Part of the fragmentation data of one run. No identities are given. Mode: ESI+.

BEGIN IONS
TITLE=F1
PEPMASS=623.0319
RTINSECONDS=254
540.004 100
623.031 91
477.986 39
558.014 32
393.963 25
475.990 24
455.982 20
413.970 16
415.967 14
331.944 14
541.007 11
351.952 8
289.931 7
457.978 7
395.959 5
353.946 5
290.914 5
373.957 5
269.923 5
287.935 4
329.949 4
291.928 4
559.017 4
125.966 4
333.941 4
END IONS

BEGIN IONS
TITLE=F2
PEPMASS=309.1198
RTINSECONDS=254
309.119 100
115.009 24
130.976 14
307.174 9
107.059 9
148.989 8
163.050 8
111.050 7
93.039 7
137.070 7
119.061 6
97.035 6
147.093 6
191.000 6
107.020 6
91.023 5
135.057 5
END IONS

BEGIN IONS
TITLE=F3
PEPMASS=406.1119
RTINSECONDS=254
334.124 100
406.112 62
362.118 30
335.128 27
361.112 17
345.116 12
388.101 8
363.123 8
233.056 8
167.052 7
333.116 7
360.102 6
206.067 5
205.058 5
211.126 5
336.132 4
389.105 4
332.110 3
346.120 3
197.111 3
70.032 3
105.042 3
403.236 3
209.052 3
129.076 3
344.106 2
378.119 2
110.044 2
120.054 2
166.044 2
136.050 2
130.040 2
212.127 2
130.976 2
379.115 2
181.077 2
END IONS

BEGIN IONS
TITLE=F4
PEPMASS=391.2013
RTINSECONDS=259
391.203 100
389.212 20
120.055 11
197.110 8
110.044 8
130.977 5
148.989 4
211.130 4
85.033 4
136.049 3
129.076 3
335.217 3
187.005 3
133.074 3
171.056 3
70.031 3
151.019 2
169.089 2
121.070 2
174.070 2
286.135 2
END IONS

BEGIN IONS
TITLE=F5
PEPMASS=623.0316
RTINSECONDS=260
540.004 100
623.031 90
477.985 38
558.015 33
393.963 25
475.990 22
455.983 22
413.970 17
415.967 14
331.944 13
541.005 10
351.951 8
289.932 7
457.980 7
269.922 5
290.915 5
333.941 5
373.957 4
287.935 4
395.959 4
125.966 4
353.946 4
311.936 4
END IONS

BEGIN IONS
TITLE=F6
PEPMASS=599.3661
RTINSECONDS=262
299.246 100
300.250 23
301.104 10
120.054 4
84.050 4
129.078 3
301.253 3
599.364 3
70.031 3
95.056 3
243.216 2
109.073 2
263.126 2
86.066 2
155.059 2
284.073 2
171.054 1
123.090 1
189.066 1
302.109 1
115.058 1
137.107 1
169.114 1
85.069 1
127.061 1
183.128 1
244.223 1
375.146 1
143.094 1
266.066 1
197.108 1
END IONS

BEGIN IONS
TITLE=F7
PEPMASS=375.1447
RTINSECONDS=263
130.977 100
148.989 69
129.076 52
292.157 51
84.048 43
120.054 42
295.050 41
110.043 35
223.033 32
98.956 27
145.078 26
211.124 25
136.052 23
70.031 17
375.146 16
130.060 15
126.065 15
373.185 14
270.177 14
167.069 14
296.188 14
357.140 13
84.012 12
186.094 12
263.129 12
END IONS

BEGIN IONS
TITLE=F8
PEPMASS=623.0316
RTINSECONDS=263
540.004 100
623.031 92
477.985 36
558.015 33
475.989 24
393.964 23
455.982 21
413.971 15
415.965 14
331.943 12
541.006 10
351.952 10
289.931 7
457.979 6
353.948 5
290.915 5
311.936 4
269.923 4
125.966 4
395.959 4
287.935 4
333.940 4
478.982 4
329.948 4
291.925 4
END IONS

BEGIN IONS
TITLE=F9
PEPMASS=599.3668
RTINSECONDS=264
299.246 100
300.249 23
599.365 17
129.078 10
84.050 9
301.105 6
263.124 6
186.092 5
70.032 5
86.064 5
120.055 5
110.043 4
283.090 4
136.050 4
127.062 4
171.054 3
245.114 3
375.147 3
155.057 3
221.136 3
226.137 3
310.106 2
266.067 2
197.110 2
301.255 2
582.348 2
302.109 2
284.074 2
229.137 2
217.117 2
264.125 2
111.064 2
280.135 2
116.042 2
173.070 2
389.214 2
END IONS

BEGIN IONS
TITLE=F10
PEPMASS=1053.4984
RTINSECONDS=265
1053.499 100
417.138 24
514.225 18
86.065 17
147.051 16
289.077 14
813.360 12
306.097 9
514.731 9
1048.497 8
189.070 8
813.879 8
530.224 8
235.087 8
120.053 7
242.133 7
1047.823 6
1028.481 6
1047.523 6
651.325 6
1005.160 6
816.379 6
171.093 6
418.144 6
777.851 5
1047.156 5
263.125 5
967.448 5
1005.476 5
258.127 5
571.744 5
1048.133 5
329.179 5
1051.545 5
185.110 4
173.066 4
END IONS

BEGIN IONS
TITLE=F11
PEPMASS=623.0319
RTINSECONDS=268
540.003 100
623.031 89
477.985 36
558.015 30
393.963 21
475.989 21
455.982 19
413.970 14
415.966 13
331.945 11
541.006 9
351.950 9
289.930 7
457.977 6
291.927 5
353.946 4
125.965 4
269.923 4
329.947 4
287.936 4
290.915 4
395.958 4
373.955 4
311.936 4
333.941 4
478.985 4
END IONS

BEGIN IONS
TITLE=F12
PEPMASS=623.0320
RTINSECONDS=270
540.004 100
623.032 85
477.985 38
558.015 31
475.989 25
393.963 24
455.983 21
415.966 15
413.971 15
331.944 13
541.006 10
351.951 10
289.931 8
457.979 7
373.956 5
353.947 5
291.926 5
333.940 4
287.935 4
269.923 4
125.966 4
349.956 4
329.951 4
290.916 4
478.983 4
395.959 4
311.936 4
END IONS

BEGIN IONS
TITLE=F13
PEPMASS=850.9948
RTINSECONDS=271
437.193 100
231.154 65
169.111 44
550.284 42
409.203 39
441.300 39
211.127 38
338.125 33
644.010 33
438.201 29
86.066 28
607.301 23
630.840 21
150.988 20
183.129 19
848.912 18
197.111 17
848.411 16
849.411 15
360.181 15
631.342 15
341.176 14
70.031 13
263.124 13
442.305 13
171.055 12
187.085 12
616.375 12
617.339 12
310.203 11
227.085 11
242.100 10
522.294 10
615.862 9
679.370 9
847.905 9
END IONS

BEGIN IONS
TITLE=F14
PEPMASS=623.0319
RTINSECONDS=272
540.004 100
623.031 89
477.985 35
558.014 31
393.963 24
475.990 22
455.982 20
415.966 15
413.970 14
331.943 11
541.007 10
351.951 9
289.931 7
457.978 6
373.957 5
290.915 5
353.947 5
287.934 5
291.927 5
329.948 5
269.923 4
311.935 4
333.939 4
END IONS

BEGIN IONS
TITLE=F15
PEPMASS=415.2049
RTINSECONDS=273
119.059 100
135.056 14
120.062 12
107.057 12
91.024 5
133.040 3
117.043 3
108.062 2
136.058 1
130.976 1
END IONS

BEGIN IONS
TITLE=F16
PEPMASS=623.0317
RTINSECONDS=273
540.004 100
623.032 91
477.985 36
558.014 32
475.989 23
393.963 22
455.983 20
413.970 15
331.944 13
415.966 13
541.007 10
351.951 9
289.930 6
457.979 6
269.923 5
353.946 5
329.948 4
290.914 4
478.987 4
373.955 4
311.936 4
END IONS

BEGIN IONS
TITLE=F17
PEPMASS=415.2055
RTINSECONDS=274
119.059 100
135.056 14
120.063 12
107.058 8
91.024 6
136.057 2
115.028 2
108.061 2
133.040 2
110.044 1
129.078 1
148.987 1
105.043 1
103.025 1
130.981 1
END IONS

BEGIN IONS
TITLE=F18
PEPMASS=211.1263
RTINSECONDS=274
138.103 100
211.127 89
154.051 83
70.031 58
98.031 57
114.064 41
183.129 34
86.065 32
72.010 17
130.976 17
153.043 14
155.131 13
92.990 9
155.058 9
111.999 9
166.099 8
137.046 8
99.033 7
127.061 7
209.111 7
194.104 6
138.052 6
148.990 6
71.034 5
105.044 5
122.058 5
150.046 5
185.050 4
END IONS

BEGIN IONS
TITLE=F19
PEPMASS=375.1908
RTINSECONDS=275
358.187 100
375.191 98
343.163 68
359.191 31
211.061 20
344.166 19
319.125 12
179.032 10
302.122 7
360.188 7
154.993 5
195.065 5
345.163 5
287.097 4
212.065 4
138.997 3
315.131 3
126.995 2
320.128 2
194.056 2
149.072 2
303.125 2
180.036 1
150.998 1
153.013 1
162.081 1
361.188 1
END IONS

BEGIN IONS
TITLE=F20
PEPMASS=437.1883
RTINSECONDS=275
437.188 100
397.173 56
398.177 13
415.184 12
375.192 4
416.188 3
303.107 3
399.174 3
358.189 3
435.269 2
70.031 2
376.197 2
129.078 2
130.976 2
183.128 2
421.181 2
110.044 1
304.112 1
229.138 1
211.127 1
326.197 1
263.125 1
377.190 1
105.041 1
412.180 1
167.001 1
84.012 1
400.171 1
136.051 1
417.181 1
84.048 1
133.075 1
120.055 1
359.191 1
116.044 1
189.142 1
END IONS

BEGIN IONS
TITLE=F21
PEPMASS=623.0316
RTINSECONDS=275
540.004 100
623.031 99
477.985 38
558.014 32
475.990 23
393.964 22
455.983 19
415.966 15
413.970 14
331.943 12
541.006 10
351.951 9
289.932 6
457.980 6
353.947 5
373.956 4
125.966 4
333.940 4
END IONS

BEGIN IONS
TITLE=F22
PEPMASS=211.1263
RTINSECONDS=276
154.051 100
211.126 97
138.104 97
70.032 92
98.030 78
114.064 58
86.065 39
183.129 35
153.041 22
72.010 20
130.976 16
166.101 14
110.032 13
155.133 13
194.098 13
112.001 12
155.055 11
148.990 10
122.056 10
127.062 10
99.034 9
167.037 9
122.997 9
167.133 9
139.105 8
124.087 8
169.055 8
123.055 7
98.991 7
71.035 6
104.983 6
121.005 6
125.041 6
163.050 6
191.132 5
END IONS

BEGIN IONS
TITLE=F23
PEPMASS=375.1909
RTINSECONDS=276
375.191 100
358.188 97
343.163 65
359.191 27
211.061 19
344.166 18
319.126 11
179.032 9
302.122 8
360.187 6
195.064 5
154.993 5
345.165 4
287.096 3
212.064 3
138.997 3
315.130 2
320.130 2
126.995 2
194.057 2
303.124 2
153.013 2
162.082 1
180.035 1
130.977 1
213.058 1
149.073 1
197.045 1
150.997 1
END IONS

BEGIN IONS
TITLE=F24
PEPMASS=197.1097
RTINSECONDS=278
154.051 100
98.031 57
70.031 56
197.110 52
169.112 44
124.087 35
153.044 25
141.115 21
72.048 18
155.057 12
121.003 11
98.946 10
195.091 10
137.047 9
100.045 8
126.053 7
180.082 5
95.019 5
149.084 4
99.032 4
127.060 4
111.999 4
134.971 4
125.088 4
151.098 4
121.046 4
END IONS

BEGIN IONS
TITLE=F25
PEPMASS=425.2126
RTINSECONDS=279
266.115 100
185.050 27
130.976 21
213.048 21
267.118 20
148.989 15
167.039 10
248.103 9
167.001 7
280.130 7
112.963 4
195.035 4
214.053 4
249.103 3
331.944 3
294.110 3
186.052 2
131.981 2
423.228 2
333.069 2
393.961 2
121.001 2
100.963 2
415.965 2
221.092 2
212.064 2
245.922 1
129.076 1
183.132 1
289.932 1
134.971 1
181.057 1
END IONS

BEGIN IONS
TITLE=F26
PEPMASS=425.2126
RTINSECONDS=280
266.115 100
185.051 25
267.118 24
130.976 21
213.048 17
248.105 12
280.132 12
148.988 11
167.038 7
186.054 6
195.038 6
167.003 4
294.112 3
268.119 3
112.963 3
281.134 3
98.946 3
413.973 2
393.966 2
211.126 2
415.972 2
214.057 2
120.051 2
290.910 2
223.033 2
262.117 2
129.076 1
274.923 1
197.108 1
333.932 1
125.965 1
150.038 1
416.971 1
248.963 1
110.044 1
212.064 1
END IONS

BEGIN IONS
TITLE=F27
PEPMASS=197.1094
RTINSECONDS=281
154.051 100
98.031 61
124.086 55
70.032 39
197.110 38
169.112 30
72.047 25
153.042 16
100.046 15
141.114 14
155.057 11
137.047 10
126.055 9
148.990 6
77.005 6
71.036 6
119.022 5
150.945 5
195.089 5
80.018 4
180.081 4
91.024 4
135.068 4
112.001 4
109.051 4
126.016 4
95.019 3
170.112 3
END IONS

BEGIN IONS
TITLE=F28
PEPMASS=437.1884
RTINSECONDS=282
437.187 100
129.077 16
110.043 13
120.053 10
84.049 10
390.077 10
303.105 9
435.268 9
229.139 9
408.087 8
183.129 8
226.140 8
70.031 8
148.991 7
136.051 7
326.193 6
203.163 6
391.087 6
263.127 6
149.109 5
115.060 5
377.182 5
169.113 5
155.061 5
137.108 5
121.073 5
312.239 5
327.197 5
205.178 4
361.216 4
227.159 4
147.053 4
166.073 4
266.236 4
409.089 4
123.089 3
END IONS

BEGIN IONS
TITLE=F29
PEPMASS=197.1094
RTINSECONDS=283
154.051 100
124.086 58
98.031 51
105.005 47
70.032 45
119.023 35
91.024 27
197.112 24
169.112 23
153.043 15
72.049 11
77.007 10
100.048 9
155.055 8
141.113 7
111.999 6
137.047 6
132.939 5
95.020 5
98.947 5
152.083 5
126.015 4
112.084 3
65.006 3
180.081 3
130.975 3
156.056 3
126.050 3
112.962 3
195.091 3
END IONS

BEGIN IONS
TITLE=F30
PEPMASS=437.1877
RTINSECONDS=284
437.189 100
120.053 24
303.110 17
70.032 15
312.239 14
435.263 14
326.197 13
211.127 12
110.044 12
129.077 12
183.128 11
229.138 10
84.050 9
130.978 7
197.110 7
116.044 6
266.230 6
86.065 6
95.058 5
169.111 5
136.052 5
235.101 5
408.081 5
109.040 5
290.150 5
228.095 4
130.023 4
148.987 4
198.058 4
93.039 4
230.097 4
END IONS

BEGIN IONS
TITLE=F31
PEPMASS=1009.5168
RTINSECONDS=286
344.147 100
327.120 22
212.085 17
345.149 15
378.092 8
247.089 8
644.263 7
525.162 6
624.235 6
230.062 4
213.088 4
184.089 4
328.124 4
310.094 3
326.135 3
70.032 3
346.150 2
213.067 2
461.164 2
560.231 2
360.079 2
743.337 2
120.054 2
526.163 2
530.217 2
645.265 2
133.037 1
248.091 1
627.242 1
744.331 1
513.198 1
473.194 1
176.018 1
626.245 1
282.094 1
329.128 1
END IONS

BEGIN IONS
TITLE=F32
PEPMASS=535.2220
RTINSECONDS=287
461.184 100
479.194 29
462.187 25
405.155 16
423.165 13
443.170 12
480.195 9
129.077 8
463.183 7
263.125 7
532.366 6
70.031 6
533.373 5
84.050 5
120.053 5
226.141 4
406.157 4
424.171 4
169.110 4
130.978 4
481.202 3
136.051 3
217.117 3
387.142 3
444.174 3
148.989 3
465.177 2
209.072 2
245.113 2
215.101 2
389.184 2
464.188 2
115.061 2
113.042 2
484.204 2
167.002 2
END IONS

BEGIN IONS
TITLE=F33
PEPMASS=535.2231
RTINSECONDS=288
461.182 100
462.188 27
405.156 26
479.195 23
443.171 20
423.168 20
70.032 13
263.125 11
387.146 10
130.977 9
533.373 9
226.141 8
129.077 7
480.196 7
463.182 6
351.121 6
169.114 5
120.055 5
369.132 5
532.369 5
148.989 5
217.117 5
406.166 5
197.111 5
110.043 4
444.179 4
424.169 4
102.029 4
465.178 3
367.140 3
86.064 3
84.047 3
371.203 3
167.001 3
245.109 3
280.125 3
END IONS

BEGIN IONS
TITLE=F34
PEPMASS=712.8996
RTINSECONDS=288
231.063 100
86.066 80
120.055 56
201.104 49
129.077 46
302.105 36
417.139 34
176.017 29
229.102 28
286.127 24
284.149 23
189.068 22
399.125 22
171.055 18
258.093 18
199.164 15
276.144 15
159.067 15
247.056 13
226.103 13
318.101 13
263.123 12
227.159 12
258.141 12
418.140 12
155.060 12
300.141 11
130.060 11
530.219 11
202.109 11
274.109 11
275.196 10
285.144 10
385.202 10
387.178 10
155.094 10
END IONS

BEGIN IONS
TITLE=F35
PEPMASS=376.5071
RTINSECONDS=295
255.217 100
130.976 17
223.030 15
256.221 14
148.988 12
374.316 11
318.228 8
167.001 7
211.128 5
320.246 4
319.228 4
120.054 3
147.091 3
110.045 3
84.049 3
186.106 2
236.131 2
333.153 2
END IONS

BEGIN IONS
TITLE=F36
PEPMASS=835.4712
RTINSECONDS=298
362.095 100
129.077 86
835.471 54
176.018 52
461.164 51
298.090 24
258.129 22
766.388 21
247.059 21
376.210 19
257.147 17
574.252 16
433.172 16
344.076 16
120.054 16
541.332 16
275.158 16
363.098 15
651.344 15
589.831 15
86.065 15
200.120 14
397.169 14
316.086 14
814.480 13
813.806 13
645.292 12
589.333 12
228.155 12
342.193 12
462.170 12
715.104 12
814.135 12
240.118 11
523.282 11
334.089 11
END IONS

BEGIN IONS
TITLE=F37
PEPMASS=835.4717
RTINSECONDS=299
362.094 100
129.077 92
835.467 56
461.165 55
176.017 50
589.329 25
247.060 24
363.095 22
814.134 19
376.212 18
120.055 18
101.042 17
298.095 17
86.066 17
589.835 17
147.089 16
574.255 16
219.063 15
258.134 15
200.122 15
766.375 15
433.168 14
813.800 14
462.175 13
397.166 13
334.095 13
651.345 12
84.050 12
654.419 12
257.147 12
364.087 11
644.009 11
583.379 10
130.061 10
344.082 10
399.222 9
END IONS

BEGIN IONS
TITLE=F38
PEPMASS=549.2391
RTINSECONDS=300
475.199 100
493.211 25
476.203 23
437.184 17
547.361 17
419.171 17
457.189 15
494.214 8
211.126 7
229.139 7
477.200 7
458.193 5
547.210 5
401.163 5
546.351 4
183.129 4
130.978 4
148.987 4
70.032 3
189.067 3
438.185 3
479.198 3
110.042 2
171.052 2
263.126 2
421.172 2
365.146 2
420.173 2
383.151 2
226.138 2
478.203 2
387.208 2
127.062 2
498.218 2
501.204 2
115.061 2
END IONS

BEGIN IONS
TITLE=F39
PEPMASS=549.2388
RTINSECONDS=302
475.199 100
547.359 40
457.189 36
476.201 23
419.169 22
493.210 21
437.180 20
229.140 12
401.162 12
458.186 10
129.078 9
477.197 8
183.132 8
143.093 6
546.344 6
420.172 6
143.059 6
547.210 5
280.135 5
211.126 5
414.226 5
130.976 5
244.117 4
84.048 4
438.189 4
70.032 4
120.053 4
183.092 4
127.060 4
458.233 4
415.223 4
148.988 4
98.947 3
169.075 3
147.054 3
413.208 3
END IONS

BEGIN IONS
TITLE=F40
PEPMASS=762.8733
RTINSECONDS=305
120.054 100
344.083 67
362.093 53
229.047 46
235.091 39
160.021 31
509.166 27
228.117 26
104.024 26
247.060 24
129.077 22
344.149 21
219.132 19
203.047 18
248.124 17
219.061 16
327.119 16
117.074 15
240.119 14
263.087 14
375.191 14
481.177 14
231.095 12
133.035 12
345.081 11
316.087 11
212.085 11
608.239 10
362.163 10
72.048 9
201.051 9
276.119 9
463.164 8
84.050 8
247.128 8
350.123 8
END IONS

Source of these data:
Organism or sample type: Staphylococcus sp.
Instrument: impact HD
Study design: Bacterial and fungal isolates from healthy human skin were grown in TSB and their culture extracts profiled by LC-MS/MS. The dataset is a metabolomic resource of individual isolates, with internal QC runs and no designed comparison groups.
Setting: human skin isolate
Extract: SPE HLB, 100% MeOH elution
Material: culture extract of skin isolate
Medium: TSB
Dataset: Human Skin Microbiome Isolates
